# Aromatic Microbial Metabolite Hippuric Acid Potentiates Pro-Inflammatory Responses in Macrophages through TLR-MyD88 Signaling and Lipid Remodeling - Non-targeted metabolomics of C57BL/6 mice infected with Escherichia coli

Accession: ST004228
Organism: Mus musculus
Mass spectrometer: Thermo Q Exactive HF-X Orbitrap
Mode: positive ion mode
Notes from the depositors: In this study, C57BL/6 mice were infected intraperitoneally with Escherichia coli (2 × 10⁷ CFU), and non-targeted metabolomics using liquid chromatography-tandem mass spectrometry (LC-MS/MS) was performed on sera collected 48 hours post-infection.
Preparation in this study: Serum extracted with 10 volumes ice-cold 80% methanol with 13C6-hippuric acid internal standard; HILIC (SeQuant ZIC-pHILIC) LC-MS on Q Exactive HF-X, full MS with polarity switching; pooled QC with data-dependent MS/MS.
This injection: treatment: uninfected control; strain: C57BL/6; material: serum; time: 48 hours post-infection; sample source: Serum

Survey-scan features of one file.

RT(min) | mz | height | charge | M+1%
6.46 | 161.0964 | 3.4e5 | - | -
6.46 | 231.0746 | 3.2e5 | - | -
6.48 | 234.0775 | 2.9e6 | - | -
6.48 | 86.0984 | 5.9e5 | - | -
6.48 | 146.0604 | 5.1e5 | - | -
6.48 | 132.1094 | 4.1e5 | - | -
6.48 | 228.1236 | 4.0e5 | - | -
6.50 | 153.0410 | 1.7e6 | - | -
6.50 | 94.0654 | 1.0e6 | - | -
6.50 | 250.0514 | 5.4e5 | - | -
6.50 | 212.1134 | 3.5e5 | - | -
6.50 | 120.0447 | 2.8e5 | - | -
6.50 | 175.0231 | 2.5e5 | - | -
6.52 | 213.0926 | 7.1e5 | - | -
6.52 | 267.1725 | 3.1e5 | - | -
6.52 | 107.0858 | 2.8e5 | - | -
6.52 | 468.2257 | 2.7e5 | - | -
6.52 | 215.1031 | 2.6e5 | - | -
6.53 | 104.0531 | 4.9e6 | - | -
6.53 | 315.1589 | 1.3e6 | 1 | 16
6.53 | 221.0925 | 3.8e5 | - | -
6.53 | 257.1500 | 3.5e5 | - | -
6.53 | 280.2640 | 3.5e5 | - | -
6.53 | 354.1575 | 3.4e5 | - | -
6.53 | 296.1709 | 3.2e5 | - | -
6.53 | 384.1496 | 3.2e5 | - | -
6.55 | 100.0508 | 9.8e5 | - | -
6.55 | 132.1139 | 4.8e5 | - | -
6.55 | 137.0812 | 3.7e5 | - | -
6.55 | 369.0091 | 3.3e5 | - | -
6.55 | 359.1454 | 2.8e5 | - | -
6.57 | 149.0237 | 6.7e6 | - | -
6.57 | 139.0587 | 4.9e6 | - | -
6.57 | 157.0612 | 1.2e6 | - | -
6.57 | 150.0738 | 4.7e5 | - | -
6.59 | 496.3406 | 5.0e6 | 1 | 30
6.59 | 520.3408 | 2.6e6 | 1 | 30
6.59 | 524.3719 | 1.7e6 | - | -
6.59 | 150.0550 | 1.4e6 | - | -
6.59 | 522.3563 | 1.2e6 | - | -
6.59 | 182.1028 | 1.2e6 | - | -
6.59 | 218.1140 | 9.5e5 | - | -
6.59 | 176.1285 | 8.0e5 | - | -
6.59 | 196.0808 | 7.5e5 | - | -
6.59 | 201.0874 | 5.4e5 | - | -
6.59 | 153.0577 | 4.5e5 | - | -
6.59 | 129.1050 | 3.6e5 | - | -
6.59 | 150.0474 | 3.4e5 | - | -
6.59 | 117.1390 | 3.3e5 | - | -
6.59 | 140.1437 | 3.0e5 | - | -
6.59 | 365.2076 | 3.0e5 | - | -
6.59 | 187.0581 | 2.6e5 | - | -
6.59 | 220.1183 | 2.6e5 | - | -
6.61 | 152.1285 | 3.2e6 | - | -
6.61 | 111.0669 | 5.2e5 | - | -
6.61 | 286.0764 | 4.3e5 | - | -
6.61 | 174.1241 | 3.0e5 | - | -
6.61 | 62.0369 | 2.7e5 | - | -
6.61 | 127.1121 | 2.6e5 | - | -
6.63 | 114.0917 | 5.1e6 | - | -
6.63 | 130.0615 | 1.6e6 | - | -
6.63 | 659.3368 | 7.8e5 | 1 | 33
6.63 | 150.0434 | 6.3e5 | - | -
6.63 | 159.0768 | 4.3e5 | - | -
6.63 | 138.0578 | 4.2e5 | - | -
6.63 | 318.1917 | 3.8e5 | - | -
6.63 | 198.1130 | 2.8e5 | - | -
6.65 | 102.0553 | 2.3e6 | - | -
6.65 | 56.0498 | 7.9e5 | - | -
6.65 | 151.0558 | 7.4e5 | - | -
6.65 | 61.0110 | 6.3e5 | - | -
6.67 | 151.0582 | 1.8e6 | - | -
6.67 | 224.1133 | 1.1e6 | - | -
6.67 | 286.1150 | 9.9e5 | - | -
6.67 | 106.0489 | 4.6e5 | - | -
6.67 | 212.0717 | 4.4e5 | - | -
6.67 | 156.0685 | 4.1e5 | - | -
6.67 | 212.1217 | 4.1e5 | - | -
6.67 | 162.1129 | 3.9e5 | - | -
6.67 | 91.0400 | 3.1e5 | - | -
6.67 | 134.0315 | 2.9e5 | - | -
6.67 | 260.0705 | 2.7e5 | - | -
6.67 | 105.0008 | 2.6e5 | - | -
6.67 | 99.0556 | 2.6e5 | - | -
6.68 | 195.1233 | 3.8e6 | - | -
6.68 | 361.1466 | 1.1e6 | - | -
6.68 | 87.0266 | 1.0e6 | - | -
6.68 | 107.0657 | 5.1e5 | - | -
6.68 | 155.0755 | 4.3e5 | - | -
6.70 | 155.0692 | 2.0e6 | - | -
6.70 | 423.1835 | 5.4e5 | - | -
6.70 | 388.1907 | 4.5e5 | - | -
6.70 | 147.0557 | 3.5e5 | - | -
6.72 | 109.0637 | 2.5e6 | - | -
6.72 | 150.0735 | 7.4e5 | - | -
6.72 | 222.1258 | 5.5e5 | - | -
6.72 | 105.0565 | 5.0e5 | - | -
6.72 | 134.0815 | 3.3e5 | - | -
6.72 | 367.1605 | 3.2e5 | - | -
6.72 | 228.0362 | 2.9e5 | - | -
6.74 | 139.0506 | 3.8e6 | - | -
6.74 | 102.0665 | 8.8e5 | - | -
6.74 | 150.0638 | 6.5e5 | - | -
6.74 | 150.0687 | 4.5e5 | - | -
6.74 | 95.0607 | 3.8e5 | - | -
6.74 | 212.1097 | 2.9e5 | - | -
6.74 | 140.0447 | 2.9e5 | - | -
6.74 | 212.0825 | 2.8e5 | - | -
6.74 | 227.0918 | 2.6e5 | - | -
6.76 | 150.0604 | 3.6e6 | - | -
6.76 | 150.0624 | 1.7e6 | - | -
6.76 | 150.0555 | 1.5e6 | - | -
6.76 | 157.0720 | 4.2e5 | - | -
6.78 | 496.3407 | 4.9e6 | 1 | 28
6.78 | 520.3407 | 3.5e6 | - | -
6.78 | 173.0813 | 7.7e5 | - | -
6.80 | 114.0917 | 5.2e6 | - | -
6.80 | 119.0165 | 1.9e6 | - | -
6.80 | 109.1015 | 9.3e5 | - | -
6.80 | 150.0653 | 4.3e5 | - | -
6.82 | 149.0238 | 6.7e6 | - | -
6.82 | 239.1395 | 5.9e6 | - | -
6.82 | 122.0815 | 3.6e6 | - | -
6.82 | 152.1285 | 3.4e6 | - | -
6.82 | 59.0607 | 2.5e6 | - | -
6.82 | 201.0528 | 8.3e5 | - | -
6.82 | 222.0978 | 7.9e5 | - | -
6.82 | 136.0431 | 7.3e5 | - | -
6.82 | 104.0620 | 5.2e5 | - | -
6.82 | 172.0972 | 4.9e5 | - | -
6.82 | 420.3195 | 2.9e5 | - | -
6.83 | 141.1139 | 6.2e6 | - | -
6.83 | 155.0108 | 1.6e6 | - | -
6.83 | 313.9839 | 2.8e5 | - | -
6.83 | 140.0539 | 2.6e5 | - | -
6.85 | 204.0873 | 1.8e6 | - | -
6.85 | 266.0753 | 5.0e5 | - | -
6.87 | 58.0655 | 2.0e6 | - | -
6.87 | 186.0767 | 6.9e5 | - | -
6.87 | 194.0828 | 3.7e5 | - | -
6.89 | 520.3408 | 5.9e6 | 1 | 27
6.89 | 524.3722 | 2.7e6 | - | -
6.89 | 487.1792 | 2.4e6 | 1 | 19
6.89 | 522.3566 | 1.9e6 | - | -
6.89 | 172.0374 | 4.7e5 | - | -
6.89 | 189.0678 | 2.9e5 | - | -
6.91 | 148.0972 | 3.5e6 | - | -
6.91 | 204.1348 | 2.2e6 | 1 | 7
6.91 | 455.1814 | 1.6e6 | 1 | 22
6.91 | 98.9845 | 6.0e5 | - | -
6.91 | 126.0553 | 5.4e5 | - | -
6.91 | 310.1545 | 4.0e5 | - | -
6.91 | 113.0479 | 3.3e5 | - | -
6.91 | 122.0604 | 2.9e5 | - | -
6.91 | 245.0905 | 2.9e5 | - | -
6.93 | 175.0718 | 2.4e6 | 1 | 12
6.93 | 173.0926 | 1.2e6 | - | -
6.93 | 130.0653 | 7.4e5 | - | -
6.93 | 143.0732 | 7.0e5 | - | -
6.93 | 205.0911 | 6.3e5 | - | -
6.93 | 117.0576 | 6.3e5 | - | -
6.93 | 348.0671 | 6.2e5 | - | -
6.93 | 448.1834 | 4.8e5 | - | -
6.93 | 205.0866 | 4.7e5 | - | -
6.93 | 181.0864 | 3.8e5 | - | -
6.93 | 232.1185 | 3.6e5 | - | -
6.93 | 301.1512 | 3.2e5 | - | -
6.95 | 261.1450 | 5.6e6 | 1 | 10
6.95 | 88.0760 | 3.7e6 | - | -
6.95 | 205.0916 | 1.5e6 | - | -
6.95 | 158.0453 | 8.8e5 | - | -
6.95 | 105.0680 | 6.8e5 | - | -
6.95 | 107.0495 | 3.3e5 | - | -
6.97 | 245.0773 | 2.4e6 | - | -
6.97 | 124.0972 | 8.4e5 | - | -
6.97 | 188.0614 | 4.7e5 | - | -
6.97 | 174.1606 | 4.7e5 | - | -
6.97 | 107.0706 | 4.4e5 | - | -
6.97 | 245.1614 | 3.7e5 | - | -
6.97 | 359.1011 | 3.1e5 | - | -
6.97 | 133.1340 | 2.7e5 | - | -
6.98 | 141.1139 | 5.2e6 | - | -
6.98 | 205.1034 | 2.1e6 | - | -
6.98 | 209.0561 | 8.0e5 | - | -
6.98 | 189.0682 | 7.7e5 | - | -
6.98 | 267.0592 | 7.4e5 | - | -
6.98 | 497.1345 | 5.6e5 | - | -
6.98 | 155.0456 | 4.2e5 | - | -
6.98 | 443.2297 | 3.1e5 | - | -
6.98 | 296.9939 | 2.7e5 | - | -
7.00 | 83.0606 | 1.3e6 | - | -
7.00 | 143.0733 | 1.2e6 | - | -
7.00 | 160.0955 | 7.9e5 | - | -
7.00 | 205.1203 | 6.5e5 | - | -
7.00 | 431.1697 | 5.9e5 | - | -
7.00 | 212.0697 | 5.4e5 | - | -
7.00 | 205.0875 | 4.9e5 | - | -
7.00 | 283.0750 | 4.1e5 | - | -
7.00 | 205.1142 | 3.7e5 | - | -
7.00 | 426.1878 | 3.3e5 | - | -
7.00 | 193.0963 | 3.1e5 | - | -
7.00 | 231.1710 | 2.9e5 | - | -
7.02 | 51.2737 | 2.8e6 | - | -
7.02 | 416.1856 | 2.7e6 | 1 | 25
7.02 | 206.0952 | 2.4e6 | 1 | 10
7.02 | 212.0900 | 1.9e6 | - | -
7.02 | 130.0655 | 1.4e6 | - | -
7.02 | 117.0577 | 8.7e5 | - | -
7.02 | 160.0762 | 8.1e5 | - | -
7.02 | 304.1760 | 3.7e5 | - | -
7.02 | 51.5245 | 3.4e5 | - | -
7.02 | 51.5249 | 2.8e5 | - | -
7.04 | 114.0917 | 5.1e6 | - | -
7.04 | 130.1594 | 2.2e6 | - | -
7.04 | 51.2741 | 2.1e6 | - | -
7.04 | 308.1609 | 8.6e5 | - | -
7.04 | 188.0776 | 7.5e5 | - | -
7.04 | 133.0845 | 5.3e5 | - | -
7.04 | 117.0702 | 2.8e5 | - | -
7.04 | 246.0806 | 2.7e5 | - | -
7.04 | 246.1242 | 2.7e5 | - | -
7.04 | 344.2285 | 2.5e5 | - | -
7.06 | 132.0812 | 6.0e6 | 1 | 6
7.06 | 295.1294 | 5.0e6 | 1 | 13
7.06 | 243.0536 | 9.4e5 | - | -
7.06 | 215.0947 | 8.3e5 | - | -
7.06 | 188.0496 | 6.4e5 | - | -
7.06 | 300.1084 | 5.6e5 | - | -
7.06 | 100.0396 | 4.9e5 | - | -
7.06 | 177.0875 | 4.2e5 | - | -
7.06 | 206.1391 | 2.8e5 | - | -
7.06 | 249.1854 | 2.8e5 | - | -
7.08 | 170.0605 | 3.1e6 | 1 | 16
7.08 | 190.0778 | 1.5e6 | - | -
7.08 | 143.0732 | 1.2e6 | - | -
7.08 | 142.0656 | 9.7e5 | - | -
7.08 | 115.0546 | 7.3e5 | - | -
7.08 | 74.0239 | 6.1e5 | - | -
7.08 | 205.1096 | 5.8e5 | - | -
7.08 | 188.0925 | 5.7e5 | - | -
7.08 | 188.0815 | 5.0e5 | - | -
7.08 | 212.1074 | 4.1e5 | - | -
7.08 | 182.0487 | 3.5e5 | - | -
7.08 | 205.1152 | 3.3e5 | - | -
7.08 | 113.0600 | 2.6e5 | - | -
7.10 | 205.1022 | 2.2e6 | - | -
7.10 | 188.0751 | 2.0e6 | - | -
7.10 | 212.1003 | 1.9e6 | - | -
7.10 | 188.0664 | 1.6e6 | - | -
7.10 | 213.0953 | 1.4e6 | - | -
7.10 | 205.1068 | 5.9e5 | - | -
7.10 | 188.0791 | 5.6e5 | - | -
7.10 | 212.1050 | 5.0e5 | - | -
7.10 | 235.0932 | 3.1e5 | - | -
7.10 | 212.0768 | 3.0e5 | - | -
7.10 | 209.1905 | 2.8e5 | - | -
7.10 | 445.1207 | 2.7e5 | - | -
7.10 | 167.0917 | 2.6e5 | - | -
7.12 | 127.0506 | 2.1e6 | - | -
7.12 | 149.1006 | 7.2e5 | - | -
7.12 | 203.1031 | 2.6e5 | - | -
7.12 | 192.1388 | 2.5e5 | - | -
7.13 | 249.0616 | 6.8e5 | - | -
7.13 | 212.0847 | 3.9e5 | - | -
7.15 | 496.3407 | 2.8e6 | - | -
7.15 | 520.3408 | 1.9e6 | - | -
7.15 | 322.1767 | 5.5e5 | - | -
7.17 | 114.0917 | 5.0e6 | - | -
7.17 | 118.0839 | 2.6e6 | - | -
7.17 | 176.1286 | 1.2e6 | - | -
7.17 | 196.0973 | 7.5e5 | - | -
7.17 | 147.0768 | 4.2e5 | - | -
7.17 | 75.0555 | 3.5e5 | - | -
7.17 | 188.0534 | 3.1e5 | - | -
7.17 | 244.1298 | 3.0e5 | - | -
7.17 | 132.0911 | 2.6e5 | - | -
7.19 | 53.0235 | 1.7e6 | - | -
7.19 | 238.0749 | 4.8e5 | - | -
7.19 | 126.0665 | 3.7e5 | - | -
7.19 | 153.0762 | 3.1e5 | - | -
7.19 | 198.1242 | 3.1e5 | - | -
7.19 | 217.1551 | 3.0e5 | - | -
7.21 | 84.0810 | 4.3e6 | 1 | 6
7.21 | 53.0231 | 2.2e6 | - | -
7.21 | 143.0819 | 1.3e6 | - | -
7.21 | 118.0969 | 9.5e5 | - | -
7.21 | 356.2186 | 4.3e5 | - | -
7.21 | 162.0765 | 4.0e5 | - | -
7.21 | 168.0660 | 3.0e5 | - | -
7.21 | 258.1090 | 2.6e5 | - | -
7.23 | 77.0915 | 2.4e6 | - | -
7.23 | 196.0642 | 5.5e5 | - | -
7.23 | 212.0714 | 4.8e5 | - | -
7.23 | 289.1398 | 3.5e5 | - | -
7.23 | 334.1139 | 3.1e5 | - | -
7.25 | 159.0656 | 5.8e5 | - | -
7.25 | 212.1217 | 4.6e5 | - | -
7.25 | 146.1180 | 2.9e5 | - | -
7.25 | 283.0505 | 2.7e5 | - | -
7.27 | 160.0973 | 2.7e6 | 1 | 9
7.27 | 119.0836 | 1.2e6 | - | -
7.27 | 188.1035 | 4.6e5 | - | -
7.27 | 126.0553 | 3.3e5 | - | -
7.27 | 286.1502 | 2.9e5 | - | -
7.28 | 77.0915 | 2.5e6 | - | -
7.28 | 235.1658 | 1.6e6 | - | -
7.28 | 159.1133 | 9.8e5 | - | -
7.28 | 329.1746 | 6.5e5 | - | -
7.28 | 80.0497 | 5.7e5 | - | -
7.28 | 55.0546 | 4.9e5 | - | -
7.28 | 372.1870 | 2.9e5 | - | -
7.28 | 241.1796 | 2.8e5 | - | -
7.30 | 119.0843 | 1.2e6 | - | -
7.30 | 123.0971 | 8.2e5 | - | -
7.30 | 96.0811 | 5.1e5 | - | -
7.30 | 318.9396 | 2.8e5 | - | -
7.30 | 118.4606 | 2.6e5 | - | -
7.32 | 118.0894 | 2.4e6 | - | -
7.32 | 250.1403 | 2.4e6 | - | -
7.32 | 418.1575 | 1.1e6 | - | -
7.32 | 116.0608 | 1.1e6 | - | -
7.32 | 118.0977 | 8.0e5 | - | -
7.32 | 167.0569 | 5.5e5 | - | -
7.32 | 155.0431 | 3.3e5 | - | -
7.34 | 116.0748 | 2.3e6 | - | -
7.34 | 118.0903 | 1.3e6 | - | -
7.34 | 134.0582 | 8.3e5 | - | -
7.34 | 140.0686 | 7.9e5 | - | -
7.34 | 164.0744 | 7.5e5 | - | -
7.34 | 272.1345 | 5.2e5 | - | -
7.34 | 153.1319 | 4.4e5 | - | -
7.34 | 147.0478 | 3.9e5 | - | -
7.34 | 166.0728 | 3.5e5 | - | -
7.34 | 141.0663 | 3.4e5 | - | -
7.36 | 240.1096 | 2.6e6 | 1 | 11
7.36 | 327.1590 | 2.1e6 | - | -
7.36 | 248.1247 | 1.8e6 | - | -
7.36 | 134.1179 | 4.3e5 | - | -
7.36 | 147.0557 | 3.8e5 | - | -
7.36 | 72.0446 | 3.6e5 | - | -
7.36 | 233.1502 | 3.1e5 | - | -
7.36 | 87.0556 | 2.9e5 | - | -
7.38 | 116.0757 | 1.1e6 | - | -
7.38 | 198.0895 | 5.5e5 | - | -
7.38 | 262.1291 | 5.2e5 | - | -
7.38 | 124.0889 | 5.1e5 | - | -
7.38 | 162.0506 | 3.9e5 | - | -
7.40 | 113.0350 | 6.5e5 | - | -
7.40 | 183.0439 | 3.3e5 | - | -
7.41 | 75.0759 | 2.3e6 | - | -
7.41 | 157.0977 | 9.0e5 | - | -
7.41 | 203.1397 | 8.5e5 | - | -
7.41 | 116.4353 | 6.0e5 | - | -
7.43 | 121.0815 | 4.5e6 | - | -
7.43 | 117.0680 | 2.7e6 | - | -
7.43 | 59.0607 | 2.6e6 | - | -
7.43 | 231.1345 | 1.6e6 | - | -
7.43 | 194.0486 | 8.1e5 | - | -
7.43 | 115.7083 | 5.9e5 | - | -
7.43 | 237.1484 | 5.8e5 | - | -
7.43 | 333.1729 | 3.4e5 | - | -
7.43 | 328.1625 | 3.2e5 | - | -
7.43 | 98.0604 | 3.0e5 | - | -
7.45 | 132.1023 | 5.2e6 | - | -
7.45 | 713.0684 | 3.4e6 | - | -
7.45 | 202.1807 | 2.8e6 | - | -
7.45 | 114.0667 | 2.1e6 | - | -
7.45 | 166.0868 | 1.5e6 | - | -
7.45 | 137.0462 | 1.3e6 | - | -
7.45 | 719.0596 | 8.1e5 | - | -
7.45 | 121.0878 | 7.5e5 | - | -
7.45 | 285.0475 | 5.6e5 | - | -
7.45 | 707.0769 | 4.6e5 | - | -
7.45 | 721.0565 | 3.2e5 | - | -
7.47 | 715.0654 | 2.8e6 | - | -
7.47 | 709.0743 | 1.4e6 | - | -
7.47 | 177.0440 | 5.0e5 | - | -
7.47 | 400.1472 | 3.4e5 | - | -
7.47 | 336.0537 | 3.3e5 | - | -
7.49 | 205.0977 | 5.7e6 | - | -
7.49 | 711.0713 | 2.8e6 | 1 | 9
7.49 | 717.0624 | 2.0e6 | - | -
7.49 | 273.1087 | 1.5e6 | 1 | 15
7.49 | 172.1701 | 4.8e5 | - | -
7.49 | 287.0447 | 3.9e5 | - | -
7.49 | 190.1443 | 3.3e5 | - | -
7.49 | 326.0877 | 3.2e5 | - | -
7.49 | 231.1710 | 3.0e5 | - | -
7.49 | 342.0450 | 2.7e5 | - | -
7.51 | 153.0412 | 3.6e6 | 1 | 5
7.51 | 285.0836 | 2.2e6 | 1 | 11
7.51 | 340.0479 | 5.6e5 | - | -
7.51 | 179.0411 | 5.1e5 | - | -
7.51 | 155.0108 | 3.8e5 | - | -
7.51 | 152.0711 | 3.5e5 | - | -
7.51 | 183.1022 | 3.1e5 | - | -
7.51 | 283.0506 | 2.9e5 | - | -
7.51 | 181.0382 | 2.7e5 | - | -
7.53 | 146.0816 | 6.1e6 | - | -
7.53 | 290.1604 | 1.0e6 | - | -
